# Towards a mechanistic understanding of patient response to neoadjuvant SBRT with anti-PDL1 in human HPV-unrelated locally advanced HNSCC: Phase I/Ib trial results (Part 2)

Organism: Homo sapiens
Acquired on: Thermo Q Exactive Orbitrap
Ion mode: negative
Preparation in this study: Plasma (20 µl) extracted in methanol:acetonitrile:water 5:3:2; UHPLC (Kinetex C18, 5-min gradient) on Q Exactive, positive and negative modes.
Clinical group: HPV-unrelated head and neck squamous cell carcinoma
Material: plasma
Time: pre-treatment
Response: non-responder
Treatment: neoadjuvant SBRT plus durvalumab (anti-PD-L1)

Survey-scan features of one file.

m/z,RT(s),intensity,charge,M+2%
165.020,218,1.5e5,-,-
160.038,218,1.4e5,-,-
197.046,218,1.2e5,-,-
145.027,218,1.2e5,-,-
211.037,218,1.2e5,-,-
183.054,218,1.2e5,-,-
223.037,218,1.1e5,-,-
158.054,218,1.1e5,-,-
154.040,218,1.1e5,-,-
235.073,218,1.1e5,-,-
172.038,218,1.1e5,-,-
168.043,218,1.0e5,-,-
237.053,218,1.0e5,-,-
133.027,218,9.8e4,-,-
214.036,218,9.3e4,-,-
224.068,218,9.1e4,-,-
171.054,218,8.2e4,-,-
201.041,218,7.4e4,-,-
219.042,218,7.2e4,-,-
196.050,218,6.4e4,-,-
140.012,218,6.0e4,-,-
260.069,218,6.0e4,-,-
197.034,218,5.8e4,-,-
176.045,218,5.7e4,-,-
127.016,218,5.6e4,-,-
147.019,218,5.6e4,-,-
254.079,218,5.6e4,-,-
212.045,218,5.6e4,-,-
220.062,218,5.6e4,-,-
157.027,218,5.6e4,-,-
145.022,218,5.4e4,-,-
184.038,218,5.2e4,-,-
211.062,218,5.1e4,-,-
193.039,218,5.1e4,-,-
179.023,218,5.0e4,-,-
236.057,218,4.8e4,-,-
196.038,218,4.7e4,-,-
96.031,218,4.7e4,-,-
185.010,218,4.6e4,-,-
213.041,218,4.0e4,-,-
126.008,218,4.0e4,-,-
166.040,218,3.9e4,-,-
188.045,218,3.8e4,-,-
221.046,218,3.6e4,-,-
277.059,218,3.4e4,-,-
268.059,218,3.2e4,-,-
189.060,218,3.1e4,-,-
212.021,218,2.8e4,-,-
205.026,218,2.6e4,-,-
106.027,219,5.4e4,-,-
210.065,219,4.6e4,-,-
188.033,219,2.9e4,-,-
178.049,219,2.9e4,-,-
105.008,219,7.2e4,-,-
249.064,219,3.6e4,-,-
173.070,219,3.1e4,-,-
152.009,219,2.7e4,-,-
151.014,219,2.5e4,-,-
291.111,219,2.5e4,-,-
148.038,219,8.2e4,-,-
107.995,219,7.2e4,-,-
146.018,219,5.6e4,-,-
228.063,219,4.1e4,-,-
109.027,219,3.6e4,-,-
186.053,219,3.4e4,-,-
186.030,219,3.4e4,-,-
94.028,219,3.2e4,-,-
131.023,219,2.9e4,-,-
114.008,220,1.5e5,-,-
93.044,220,5.3e4,-,-
181.015,220,2.8e4,-,-
135.006,220,2.5e4,-,-
127.016,220,3.3e4,-,-
91.005,220,3.3e4,-,-
104.000,220,3.1e4,-,-
168.056,220,2.6e4,-,-
277.095,221,3.6e4,-,-
278.079,221,2.8e4,-,-
166.040,221,2.5e4,-,-
192.015,221,3.3e4,-,-
117.032,221,2.9e4,-,-
198.065,221,2.5e4,-,-
166.025,221,2.5e4,-,-
238.048,222,7.7e4,-,-
261.064,222,4.8e4,-,-
197.065,222,4.4e4,-,-
218.068,222,4.2e4,-,-
276.100,222,3.1e4,-,-
256.059,222,2.8e4,-,-
203.068,222,2.7e4,-,-
122.054,222,2.6e4,-,-
162.053,222,2.5e4,-,-
174.005,222,3.5e4,-,-
214.060,222,2.6e4,-,-
120.032,222,2.6e4,-,-
194.021,222,2.4e4,-,-
379.252,223,8.2e4,-,-
329.270,223,7.8e4,-,-
215.057,223,3.7e4,-,-
613.560,223,2.7e4,-,-
236.057,223,2.6e4,-,-
164.057,223,2.5e4,-,-
792.532,225,4.8e4,-,-
509.362,225,3.3e4,-,-
554.302,226,2.1e5,1,30
519.390,226,1.7e5,-,-
309.280,226,8.6e4,-,-
636.261,226,5.9e4,-,-
116.034,226,5.1e4,-,-
850.561,226,2.6e4,-,-
742.539,226,2.2e4,-,-
343.995,226,1.6e5,-,-
102.955,226,1.5e5,-,-
828.576,226,1.5e5,1,-
826.560,226,1.5e5,1,-
840.576,226,1.3e5,1,-
842.591,226,1.3e5,1,-
88.003,226,1.3e5,-,-
134.046,226,1.2e5,-,-
632.319,226,1.2e5,-,-
154.946,226,1.2e5,-,-
830.592,226,1.1e5,1,-
844.606,226,1.0e5,1,-
646.334,226,9.6e4,-,-
132.867,226,9.2e4,-,-
351.203,226,9.0e4,-,-
452.278,226,8.0e4,-,-
128.958,226,6.9e4,-,-
478.294,226,6.7e4,-,-
476.278,226,6.6e4,-,-
588.331,226,6.4e4,1,-
104.952,226,6.4e4,-,-
857.675,226,6.3e4,1,-
504.309,226,6.2e4,-,-
538.315,226,6.0e4,-,-
134.864,226,5.8e4,-,-
602.347,226,5.4e4,-,-
766.539,226,5.3e4,1,-
885.549,226,5.3e4,-,-
552.331,226,5.2e4,-,-
215.032,226,4.7e4,-,-
871.691,226,4.7e4,1,-
745.550,226,4.5e4,1,-
759.566,226,4.2e4,-,-
201.077,226,4.1e4,-,-
852.576,226,3.8e4,-,-
750.544,226,3.4e4,-,-
102.018,226,3.2e4,-,-
365.219,226,3.2e4,-,-
866.591,226,3.0e4,-,-
305.198,226,3.0e4,-,-
92.927,226,3.0e4,-,-
512.299,226,2.6e4,-,-
219.088,226,2.5e4,-,-
787.597,226,2.5e4,-,-
869.676,226,2.4e4,-,-
856.606,226,2.3e4,-,-
870.623,226,2.1e4,-,-
733.550,226,1.9e4,-,-
163.061,227,2.2e5,-,-
173.082,227,2.2e5,-,-
135.066,227,2.2e5,-,-
186.078,227,2.2e5,-,-
161.082,227,2.1e5,-,-
144.922,227,2.1e5,-,-
148.062,227,2.0e5,-,-
215.104,227,1.9e5,-,-
150.066,227,1.8e5,-,-
146.071,227,1.8e5,-,-
162.077,227,1.8e5,-,-
72.992,227,1.7e5,-,-
172.062,227,1.7e5,-,-
159.938,227,1.6e5,-,-
134.071,227,1.6e5,-,-
213.089,227,1.6e5,-,-
200.093,227,1.6e5,-,-
108.055,227,1.5e5,-,-
175.062,227,1.4e5,-,-
149.082,227,1.4e5,-,-
156.990,227,1.4e5,-,-
174.078,227,1.3e5,-,-
138.066,227,1.3e5,-,-
198.078,227,1.2e5,-,-
133.039,227,1.2e5,-,-
188.093,227,1.2e5,-,-
177.077,227,1.2e5,-,-
225.089,227,1.1e5,-,-
115.002,227,1.1e5,-,-
201.089,227,1.1e5,-,-
288.778,227,9.7e4,-,-
208.934,227,9.6e4,-,-
165.077,227,9.5e4,-,-
227.105,227,9.5e4,-,-
142.974,227,9.1e4,-,-
234.975,227,8.8e4,-,-
162.066,227,8.8e4,-,-
240.100,227,8.7e4,-,-
185.082,227,8.7e4,-,-
252.100,227,8.5e4,-,-
119.060,227,8.4e4,-,-
137.034,227,7.7e4,-,-
202.073,227,7.6e4,-,-
160.062,227,7.6e4,-,-
237.089,227,7.4e4,-,-
81.044,227,7.0e4,-,-
212.094,227,7.0e4,-,-
190.073,227,6.8e4,-,-
204.088,227,6.8e4,-,-
156.056,227,6.2e4,-,-
216.088,227,6.1e4,-,-
183.067,227,6.0e4,-,-
239.105,227,6.0e4,-,-
214.109,227,5.9e4,-,-
176.093,227,5.8e4,-,-
187.073,227,5.7e4,-,-
84.008,227,5.6e4,-,-
156.943,227,5.4e4,-,-
235.973,227,5.4e4,-,-
137.082,227,5.3e4,-,-
202.109,227,5.2e4,-,-
243.100,227,5.2e4,-,-
203.092,227,5.1e4,-,-
229.084,227,4.7e4,-,-
254.116,227,4.7e4,-,-
241.120,227,4.7e4,-,-
151.061,227,4.6e4,-,-
135.970,227,4.6e4,-,-
191.093,227,4.5e4,-,-
230.104,227,4.4e4,-,-
101.932,227,4.3e4,-,-
166.061,227,4.1e4,-,-
218.104,227,3.9e4,-,-
137.023,227,3.9e4,-,-
122.071,227,3.8e4,-,-
788.546,227,3.8e4,-,-
139.050,227,3.7e4,-,-
290.776,227,3.7e4,-,-
248.973,227,3.4e4,-,-
189.089,227,3.4e4,-,-
232.975,227,3.3e4,-,-
180.077,227,3.3e4,-,-
111.055,227,3.2e4,-,-
228.100,227,3.2e4,-,-
843.659,227,3.2e4,-,-
176.082,227,3.1e4,-,-
855.660,227,3.1e4,-,-
192.077,227,3.1e4,-,-
215.092,227,3.0e4,-,-
136.862,227,3.0e4,-,-
138.018,227,3.0e4,-,-
193.072,227,2.6e4,-,-
193.910,227,2.3e4,-,-
174.886,227,2.2e4,-,-
231.937,227,2.2e4,-,-
229.108,227,2.2e4,-,-
775.596,227,2.2e4,-,-
773.582,227,2.2e4,-,-
243.124,227,1.8e4,-,-
810.528,227,1.8e4,-,-
188.971,227,2.2e5,-,-
123.055,227,2.1e5,-,-
274.879,227,1.7e5,-,-
272.883,227,1.5e5,-,-
144.056,227,1.4e5,1,-
160.934,227,1.2e5,-,-
125.899,227,1.2e5,-,-
201.025,227,1.1e5,-,-
100.003,227,1.1e5,-,-
160.910,227,9.5e4,-,-
131.035,227,8.9e4,-,-
189.077,227,8.2e4,-,-
192.911,227,7.9e4,-,-
210.930,227,7.8e4,-,-
201.113,227,5.5e4,-,-
175.098,227,4.5e4,-,-
482.254,227,4.1e4,-,-
93.044,227,3.5e4,-,-
232.924,227,3.4e4,-,-
164.082,227,3.2e4,-,-
199.097,227,2.3e4,-,-
227.128,227,1.9e4,-,-
197.901,227,1.4e5,-,-
241.144,227,1.3e5,-,-
171.102,227,1.3e5,-,-
253.809,227,1.0e5,-,-
295.807,227,1.0e5,-,-
73.028,227,9.6e4,-,-
165.018,227,9.5e4,-,-
187.009,227,9.1e4,-,-
174.953,227,8.2e4,-,-
132.899,227,8.0e4,-,-
211.921,227,7.1e4,-,-
240.160,227,6.3e4,-,-
215.128,227,5.7e4,-,-
229.144,227,5.6e4,-,-
127.896,227,5.6e4,-,-
172.993,227,4.8e4,-,-
315.181,227,3.5e4,-,-
352.856,227,3.4e4,-,-
88.039,227,2.8e4,-,-
137.071,227,2.4e4,-,-
228.160,227,2.1e4,-,-
242.176,228,1.8e5,-,-
243.160,228,1.0e5,-,-
180.940,228,7.0e4,-,-
131.070,228,6.1e4,-,-
185.117,228,4.6e4,-,-
146.023,228,4.0e4,-,-
290.903,228,3.8e4,-,-
275.055,228,3.6e4,-,-
152.045,228,3.1e4,-,-
299.803,228,3.1e4,-,-
269.176,228,3.0e4,-,-
147.945,228,2.8e4,-,-
199.133,228,2.7e4,-,-
145.031,228,2.7e4,-,-
241.074,228,2.3e4,-,-
271.192,228,2.2e4,-,-
270.812,228,2.2e4,-,-
151.039,228,1.9e4,-,-
183.102,228,1.7e4,-,-
283.191,228,1.1e5,-,-
173.117,228,9.3e4,-,-
282.207,228,9.2e4,-,-
221.121,228,8.6e4,-,-
231.123,228,6.5e4,-,-
145.086,228,4.7e4,-,-
156.996,228,4.6e4,-,-
285.207,228,3.9e4,-,-
293.176,228,3.8e4,-,-
98.954,228,3.6e4,-,-
130.086,228,3.6e4,-,-
259.155,228,3.3e4,-,-
160.976,228,3.2e4,-,-
227.201,228,3.2e4,-,-
281.249,228,3.1e4,-,-
174.991,228,2.7e4,-,-
124.965,228,2.6e4,-,-
213.149,228,2.4e4,-,-
527.318,228,1.9e4,-,-
541.334,228,1.8e4,-,-
347.003,228,1.1e5,-,-
348.997,228,3.7e4,-,-
112.936,228,3.7e4,-,-
142.981,228,3.6e4,-,-
161.889,228,3.2e4,-,-
256.846,228,1.9e4,-,-
201.904,229,3.5e4,-,-
171.019,229,2.8e4,-,-
241.217,229,1.6e4,-,-
157.122,229,2.2e5,1,-
236.916,229,1.4e5,-,-
76.969,229,1.2e5,-,-
187.133,229,9.7e4,-,-
526.315,229,6.7e4,-,-
540.331,229,6.0e4,-,-
196.885,229,5.3e4,-,-
201.149,229,4.9e4,-,-
164.888,229,4.5e4,-,-
306.960,229,4.5e4,-,-
256.236,229,4.0e4,-,-
307.958,229,3.9e4,-,-
217.144,229,3.7e4,-,-
376.225,229,3.7e4,-,-
215.165,229,3.1e4,-,-
162.888,229,3.0e4,-,-
285.989,229,2.9e4,-,-
246.939,229,2.6e4,-,-
227.165,229,2.2e4,-,-
171.047,229,2.2e4,-,-
237.915,229,2.2e4,-,-
163.889,229,1.8e4,-,-
239.911,229,1.8e4,-,-
132.981,229,1.6e4,-,-
176.948,230,1.8e5,-,-
238.911,230,1.2e5,-,-
582.378,230,7.9e4,1,-
204.903,230,6.1e4,-,-
271.228,230,4.3e4,-,-
172.997,230,3.0e4,-,-
299.044,230,2.9e4,-,-
243.196,230,2.7e4,-,-
229.180,230,2.5e4,-,-
203.904,230,2.3e4,-,-
763.560,230,2.3e4,-,-
177.948,230,2.2e4,-,-
206.905,230,2.1e4,-,-
200.903,230,2.1e4,-,-
294.812,230,1.9e4,-,-
308.956,230,1.8e4,-,-
542.310,230,1.8e4,-,-
273.011,230,1.7e4,-,-
118.941,230,1.7e4,-,-
253.217,230,1.6e4,-,-
293.943,230,1.6e4,-,-
299.099,230,7.8e4,-,-
231.160,230,4.5e4,-,-
346.056,230,2.5e4,-,-
259.191,230,1.8e4,-,-
168.999,230,1.7e4,-,-
